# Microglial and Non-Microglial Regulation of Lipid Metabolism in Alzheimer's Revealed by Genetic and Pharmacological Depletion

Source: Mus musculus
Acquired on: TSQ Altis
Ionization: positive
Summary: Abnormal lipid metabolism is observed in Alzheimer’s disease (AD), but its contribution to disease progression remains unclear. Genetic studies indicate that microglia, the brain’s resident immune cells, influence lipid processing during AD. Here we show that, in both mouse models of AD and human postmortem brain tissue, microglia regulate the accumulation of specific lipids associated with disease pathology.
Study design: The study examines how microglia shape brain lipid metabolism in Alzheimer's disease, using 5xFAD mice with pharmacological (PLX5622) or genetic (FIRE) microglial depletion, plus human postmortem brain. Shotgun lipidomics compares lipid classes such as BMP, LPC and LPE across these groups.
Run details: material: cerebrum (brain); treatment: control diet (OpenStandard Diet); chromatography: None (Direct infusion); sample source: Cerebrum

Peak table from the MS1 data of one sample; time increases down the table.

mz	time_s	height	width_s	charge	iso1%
664.6	327	1.6e5	25	-	-
678.1	328	1.5e5	9	-	-
664.2	328	1.3e5	10	-	-
655.9	328	1.3e5	9	-	-
962.5	329	1.6e5	10	-	-
952.0	329	1.5e5	3	-	-
861.3	330	1.6e5	13	-	-
995.1	330	9.9e4	6	-	-
951.4	331	1.4e5	11	-	-
873.0	331	1.3e5	6	-	-
993.5	332	1.5e5	6	-	-
891.0	333	1.3e5	8	-	-
920.3	334	1.4e5	11	-	-
985.2	334	1.0e5	9	-	-
905.2	335	1.7e5	14	-	-
618.9	335	1.6e5	5	-	-
626.0	335	1.2e5	6	-	-
957.0	336	1.5e5	12	-	-
961.1	337	1.3e5	6	-	-
991.9	337	1.6e5	8	-	-
699.0	337	1.5e5	8	-	-
662.0	338	1.3e5	6	-	-
607.9	338	1.2e5	10	-	-
619.2	340	1.5e5	3	-	-
684.6	341	1.8e5	12	-	-
950.0	341	1.7e5	30	-	-
982.6	341	1.4e5	6	-	-
658.0	343	1.5e5	10	-	-
909.2	344	1.7e5	6	-	-
649.0	344	1.5e5	8	-	-
951.3	344	1.4e5	8	-	-
995.3	345	1.8e5	12	-	-
640.1	345	1.4e5	18	-	-
860.2	345	1.2e5	7	-	-
946.3	346	1.8e5	5	-	-
656.0	346	1.1e5	8	-	-
992.4	347	1.6e5	9	-	-
650.7	347	1.1e5	9	-	-
656.8	349	1.2e5	6	-	-
626.1	349	1.2e5	11	-	-
993.2	350	1.6e5	10	-	-
644.1	350	1.6e5	10	-	-
928.4	350	1.5e5	8	-	-
642.1	351	1.2e5	4	-	-
608.4	352	1.3e5	20	-	-
619.8	353	1.5e5	13	-	-
977.1	354	1.6e5	8	-	-
930.4	355	1.7e5	6	-	-
671.8	356	1.7e5	5	-	-
668.0	356	1.7e5	6	-	-
907.3	358	1.7e5	8	-	-
622.6	358	1.5e5	10	-	-
655.1	360	1.3e5	10	-	-
720.1	361	1.5e5	6	-	-
971.2	362	1.6e5	12	-	-
997.3	364	1.8e5	11	-	-
886.4	364	1.7e5	5	-	-
908.2	364	1.7e5	3	-	-
626.0	365	1.7e5	12	-	-
643.1	365	1.6e5	9	-	-
678.1	365	1.1e5	6	-	-
978.0	366	1.6e5	14	-	-
641.1	366	1.5e5	18	-	-
638.0	366	1.2e5	6	-	-
656.2	366	1.4e5	6	-	-
966.3	369	1.7e5	19	-	-
642.2	369	1.5e5	15	-	-
980.3	370	1.7e5	9	-	-
994.9	371	1.7e5	7	-	-
619.7	371	1.6e5	5	-	-
624.7	371	1.5e5	6	-	-
911.2	374	1.7e5	38	-	-
666.5	374	1.5e5	32	-	-
665.0	375	1.7e5	6	-	-
672.1	375	1.5e5	17	-	-
608.6	375	1.3e5	16	-	-
879.3	377	1.7e5	11	-	-
980.8	377	1.6e5	12	-	-
625.7	377	1.5e5	10	-	-
726.9	378	1.7e5	6	-	-
882.2	378	1.2e5	5	-	-
634.9	379	1.6e5	8	-	-
981.4	380	1.7e5	14	-	-
636.2	380	1.5e5	14	-	-
980.0	381	1.6e5	6	-	-
706.2	381	1.3e5	3	-	-
641.2	382	1.5e5	6	-	-
963.2	384	1.5e5	5	-	-
639.8	385	1.7e5	6	-	-
881.0	385	1.5e5	4	-	-
977.2	386	1.5e5	14	-	-
980.2	386	1.6e5	6	-	-
640.5	386	1.6e5	22	-	-
667.9	387	1.5e5	8	-	-
935.3	389	1.6e5	6	-	-
939.1	390	1.7e5	6	-	-
624.1	390	1.7e5	6	-	-
846.1	390	1.6e5	6	-	-
989.0	390	1.2e5	3	-	-
642.0	390	9.4e4	5	-	-
